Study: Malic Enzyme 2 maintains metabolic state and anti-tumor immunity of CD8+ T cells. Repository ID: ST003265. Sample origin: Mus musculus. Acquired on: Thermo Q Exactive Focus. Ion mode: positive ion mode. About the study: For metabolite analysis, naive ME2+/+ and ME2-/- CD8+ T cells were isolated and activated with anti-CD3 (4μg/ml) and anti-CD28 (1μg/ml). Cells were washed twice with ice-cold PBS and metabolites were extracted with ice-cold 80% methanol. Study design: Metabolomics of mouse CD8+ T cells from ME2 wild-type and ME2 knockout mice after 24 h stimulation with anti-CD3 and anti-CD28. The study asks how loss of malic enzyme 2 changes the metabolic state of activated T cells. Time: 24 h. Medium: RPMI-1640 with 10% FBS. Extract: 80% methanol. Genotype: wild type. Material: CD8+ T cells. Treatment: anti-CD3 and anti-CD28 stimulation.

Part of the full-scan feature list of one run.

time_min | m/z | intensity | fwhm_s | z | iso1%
10.00 | 160.076 | 2.3e5 | 5 | - | -
10.00 | 269.044 | 2.2e5 | 10 | - | -
10.00 | 386.124 | 1.6e5 | 13 | - | -
10.00 | 382.997 | 1.5e5 | 11 | - | -
10.02 | 104.992 | 2.1e6 | 7 | - | -
10.02 | 188.176 | 1.8e6 | 37 | - | -
10.02 | 260.075 | 4.2e5 | 7 | - | -
10.02 | 238.093 | 3.6e5 | 8 | - | -
10.02 | 240.095 | 2.7e5 | 13 | - | -
10.02 | 115.087 | 2.3e5 | 8 | - | -
10.02 | 276.049 | 2.3e5 | 7 | - | -
10.02 | 430.162 | 1.8e5 | 12 | - | -
10.03 | 195.996 | 3.2e5 | 14 | - | -
10.03 | 258.991 | 2.4e5 | 14 | - | -
10.05 | 281.048 | 3.0e5 | 15 | - | -
10.05 | 327.090 | 2.0e5 | 8 | - | -
10.05 | 186.058 | 1.6e5 | 31 | - | -
10.05 | 297.022 | 1.1e5 | 15 | - | -
10.06 | 158.154 | 1.0e6 | 5 | 1 | 11
10.06 | 338.163 | 1.3e5 | 58 | - | -
10.09 | 180.102 | 1.7e5 | 10 | - | -
10.09 | 324.147 | 1.6e5 | 32 | - | -
10.11 | 323.062 | 1.1e5 | 13 | - | -
10.13 | 98.071 | 2.0e5 | 4 | - | -
10.14 | 276.181 | 1.9e5 | 6 | - | -
10.14 | 424.282 | 1.3e5 | 43 | - | -
10.14 | 250.178 | 1.2e5 | 48 | - | -
10.16 | 152.118 | 2.0e5 | 6 | - | -
10.17 | 175.058 | 2.1e5 | 30 | - | -
10.19 | 352.321 | 1.1e5 | 87 | - | -
10.20 | 128.954 | 1.1e6 | 5 | - | -
10.20 | 376.298 | 1.1e5 | 60 | 1 | 31
10.22 | 107.967 | 2.3e5 | 72 | - | -
10.22 | 101.107 | 2.2e5 | 5 | - | -
10.23 | 127.098 | 1.2e5 | 5 | - | -
10.25 | 151.087 | 1.4e5 | 5 | - | -
10.25 | 364.854 | 1.0e5 | 35 | - | -
10.26 | 226.180 | 1.6e5 | 75 | - | -
10.28 | 138.103 | 4.2e5 | 5 | - | -
10.29 | 160.076 | 5.6e5 | 5 | 1 | 13
10.29 | 198.087 | 2.3e5 | 26 | - | -
10.29 | 177.102 | 1.1e5 | 5 | - | -
10.31 | 107.049 | 2.1e5 | 5 | - | -
10.34 | 219.027 | 2.5e5 | 37 | - | -
10.37 | 128.954 | 1.3e6 | 16 | - | -
10.40 | 247.167 | 2.1e5 | 35 | - | -
10.43 | 149.023 | 6.4e5 | 90 | - | -
10.43 | 190.097 | 1.7e5 | 5 | - | -
10.43 | 234.918 | 1.5e5 | 41 | - | -
10.45 | 158.154 | 7.8e5 | 9 | 1 | 10
10.49 | 132.104 | 1.3e5 | 5 | - | -
10.51 | 128.954 | 1.1e6 | 8 | - | -
10.51 | 194.102 | 1.0e5 | 11 | - | -
10.52 | 100.112 | 5.0e5 | 16 | - | -
10.52 | 128.082 | 3.2e5 | 5 | - | -
10.52 | 192.040 | 2.0e5 | 13 | - | -
10.52 | 232.103 | 1.1e5 | 13 | - | -
10.54 | 176.066 | 1.9e6 | 15 | 1 | 8
10.54 | 216.058 | 1.9e5 | 14 | - | -
10.54 | 258.069 | 1.7e5 | 13 | - | -
10.54 | 236.074 | 1.6e5 | 18 | - | -
10.54 | 125.107 | 1.4e5 | 12 | - | -
10.55 | 185.165 | 1.2e6 | 5 | 1 | 12
10.55 | 203.053 | 8.2e5 | 47 | - | -
10.55 | 230.070 | 2.9e5 | 15 | - | -
10.55 | 248.080 | 1.9e5 | 18 | - | -
10.55 | 87.092 | 1.8e5 | 11 | - | -
10.55 | 271.096 | 1.7e5 | 14 | - | -
10.55 | 292.044 | 1.1e5 | 16 | - | -
10.57 | 199.180 | 2.1e5 | 8 | - | -
10.57 | 252.052 | 1.2e5 | 15 | - | -
10.60 | 270.062 | 2.1e5 | 15 | - | -
10.60 | 155.118 | 2.0e5 | 12 | - | -
10.61 | 158.118 | 1.0e6 | 6 | 1 | 10
10.61 | 171.149 | 1.0e6 | 57 | - | -
10.61 | 334.055 | 2.3e5 | 18 | - | -
10.61 | 180.099 | 1.8e5 | 7 | - | -
10.61 | 293.078 | 1.5e5 | 15 | - | -
10.64 | 117.102 | 1.1e5 | 20 | - | -
10.66 | 218.139 | 2.3e6 | 7 | 1 | 11
10.66 | 240.120 | 1.2e5 | 6 | - | -
10.67 | 142.035 | 1.8e6 | 22 | - | -
10.67 | 147.076 | 4.0e5 | 5 | - | -
10.67 | 140.118 | 2.7e5 | 8 | - | -
10.67 | 88.087 | 1.6e5 | 8 | - | -
10.69 | 123.092 | 2.0e5 | 8 | - | -
10.70 | 120.966 | 1.7e5 | 19 | - | -
10.72 | 140.004 | 3.2e5 | 6 | - | -
10.73 | 143.036 | 3.2e5 | 72 | - | -
10.73 | 162.005 | 1.9e5 | 20 | - | -
10.73 | 139.998 | 1.2e5 | 9 | - | -
10.73 | 141.102 | 1.1e5 | 9 | - | -
10.75 | 179.035 | 2.8e5 | 17 | - | -
10.75 | 184.003 | 1.6e5 | 37 | - | -
10.75 | 286.997 | 1.1e5 | 60 | - | -
10.76 | 125.107 | 3.0e5 | 14 | - | -
10.76 | 159.016 | 2.8e5 | 66 | - | -
10.78 | 176.139 | 6.4e5 | 15 | 1 | 10
10.78 | 206.027 | 1.7e5 | 16 | - | -
10.78 | 141.998 | 1.3e5 | 57 | - | -
10.78 | 304.008 | 1.1e5 | 15 | - | -
10.78 | 379.994 | 1.1e5 | 11 | - | -
10.79 | 186.995 | 1.8e6 | 73 | 1 | 6
10.79 | 268.998 | 9.8e5 | 18 | - | -
10.79 | 150.058 | 7.1e5 | 18 | - | -
10.79 | 329.007 | 3.2e5 | 15 | - | -
10.79 | 202.056 | 2.5e5 | 62 | - | -
10.79 | 183.011 | 2.0e5 | 15 | - | -
10.79 | 87.092 | 1.7e5 | 12 | - | -
10.79 | 181.033 | 1.6e5 | 14 | - | -
10.79 | 201.026 | 1.5e5 | 21 | - | -
10.79 | 318.948 | 1.1e5 | 14 | - | -
10.79 | 196.952 | 1.0e5 | 11 | - | -
10.81 | 222.005 | 8.6e5 | 16 | - | -
10.81 | 116.986 | 7.2e5 | 65 | - | -
10.81 | 297.991 | 6.8e5 | 12 | - | -
10.81 | 338.968 | 6.6e5 | 12 | - | -
10.81 | 278.955 | 3.6e5 | 15 | - | -
10.81 | 183.061 | 3.1e5 | 68 | - | -
10.81 | 160.045 | 3.0e5 | 24 | 1 | 13
10.81 | 282.013 | 2.9e5 | 15 | - | -
10.81 | 426.987 | 2.8e5 | 12 | - | -
10.81 | 274.975 | 2.6e5 | 15 | - | -
10.81 | 90.526 | 2.4e5 | 33 | - | -
10.81 | 284.972 | 2.2e5 | 19 | - | -
10.81 | 330.969 | 2.1e5 | 13 | - | -
10.81 | 254.983 | 1.9e5 | 22 | - | -
10.81 | 134.996 | 1.4e5 | 19 | - | -
10.81 | 237.010 | 1.1e5 | 57 | - | -
10.82 | 142.035 | 2.3e6 | 7 | 1 | 5
10.82 | 344.985 | 1.3e6 | 13 | 1 | 9
10.82 | 171.149 | 1.0e6 | 25 | - | -
10.82 | 247.004 | 8.3e5 | 18 | 1 | 11
10.82 | 199.039 | 6.7e5 | 62 | - | -
10.82 | 420.971 | 5.0e5 | 11 | - | -
10.82 | 154.005 | 4.3e5 | 20 | - | -
10.82 | 300.024 | 2.8e5 | 14 | - | -
10.82 | 360.958 | 2.8e5 | 11 | - | -
10.82 | 222.055 | 2.4e5 | 17 | - | -
10.82 | 322.990 | 2.2e5 | 14 | - | -
10.82 | 502.974 | 2.1e5 | 10 | - | -
10.82 | 202.969 | 2.0e5 | 21 | - | -
10.82 | 256.965 | 1.9e5 | 12 | - | -
10.82 | 404.993 | 1.7e5 | 11 | - | -
10.82 | 248.966 | 1.6e5 | 20 | - | -
10.82 | 105.996 | 1.4e5 | 62 | - | -
10.82 | 102.034 | 1.3e5 | 26 | - | -
10.82 | 129.139 | 1.2e5 | 28 | - | -
10.82 | 460.963 | 1.1e5 | 11 | - | -
10.84 | 200.023 | 2.1e6 | 66 | - | -
10.84 | 158.165 | 2.0e6 | 10 | - | -
10.84 | 198.989 | 1.2e6 | 60 | - | -
10.84 | 124.024 | 8.2e5 | 73 | 1 | 13
10.84 | 146.165 | 8.0e5 | 44 | - | -
10.84 | 184.045 | 6.1e5 | 66 | - | -
10.84 | 166.052 | 5.7e5 | 72 | 1 | 13
10.84 | 176.023 | 4.4e5 | 66 | - | -
10.84 | 187.945 | 2.8e5 | 67 | - | -
10.84 | 301.141 | 2.6e5 | 115 | - | -
10.84 | 316.001 | 2.1e5 | 12 | - | -
10.84 | 323.040 | 1.5e5 | 10 | - | -
10.84 | 378.960 | 1.4e5 | 12 | - | -
10.84 | 172.980 | 1.4e5 | 19 | - | -
10.84 | 341.001 | 1.3e5 | 15 | - | -
10.84 | 362.983 | 1.2e5 | 11 | - | -
10.85 | 150.058 | 1.2e6 | 4 | 1 | 7
10.85 | 120.102 | 5.1e5 | 7 | - | -
10.85 | 296.957 | 1.9e5 | 12 | - | -
10.85 | 194.022 | 1.8e5 | 24 | - | -
10.87 | 142.035 | 2.2e6 | 5 | 1 | 5
10.87 | 74.096 | 2.0e6 | 10 | 1 | 5
10.87 | 104.053 | 1.4e5 | 15 | - | -
10.89 | 133.032 | 2.7e5 | 17 | - | -
10.89 | 204.996 | 2.6e5 | 9 | - | -
10.90 | 156.042 | 1.1e6 | 5 | - | -
10.90 | 150.058 | 1.1e6 | 10 | - | -
10.90 | 316.982 | 2.7e5 | 6 | - | -
10.90 | 219.026 | 1.8e5 | 14 | - | -
10.90 | 315.942 | 1.4e5 | 10 | - | -
10.90 | 215.100 | 1.2e5 | 5 | - | -
10.90 | 71.060 | 1.0e5 | 9 | - | -
10.92 | 144.982 | 6.8e5 | 122 | - | -
10.92 | 144.102 | 3.6e5 | 8 | - | -
10.92 | 170.129 | 1.3e5 | 10 | - | -
10.93 | 74.096 | 1.9e6 | 11 | 1 | 6
10.93 | 203.053 | 7.5e5 | 15 | - | -
10.93 | 235.165 | 3.0e5 | 6 | - | -
10.95 | 130.097 | 7.0e5 | 6 | - | -
10.95 | 257.147 | 6.5e5 | 6 | - | -
10.95 | 247.176 | 2.9e5 | 5 | - | -
10.95 | 119.083 | 2.5e5 | 8 | - | -
10.95 | 216.054 | 1.7e5 | 7 | - | -
10.95 | 246.133 | 1.7e5 | 7 | - | -
10.95 | 70.065 | 1.6e5 | 9 | - | -
10.95 | 173.078 | 1.5e5 | 17 | - | -
10.95 | 73.076 | 1.3e5 | 6 | - | -
10.96 | 128.953 | 1.6e6 | 9 | - | -
10.96 | 156.042 | 1.4e6 | 6 | 1 | 7
10.96 | 158.165 | 1.4e6 | 4 | - | -
10.96 | 74.071 | 3.1e5 | 5 | - | -
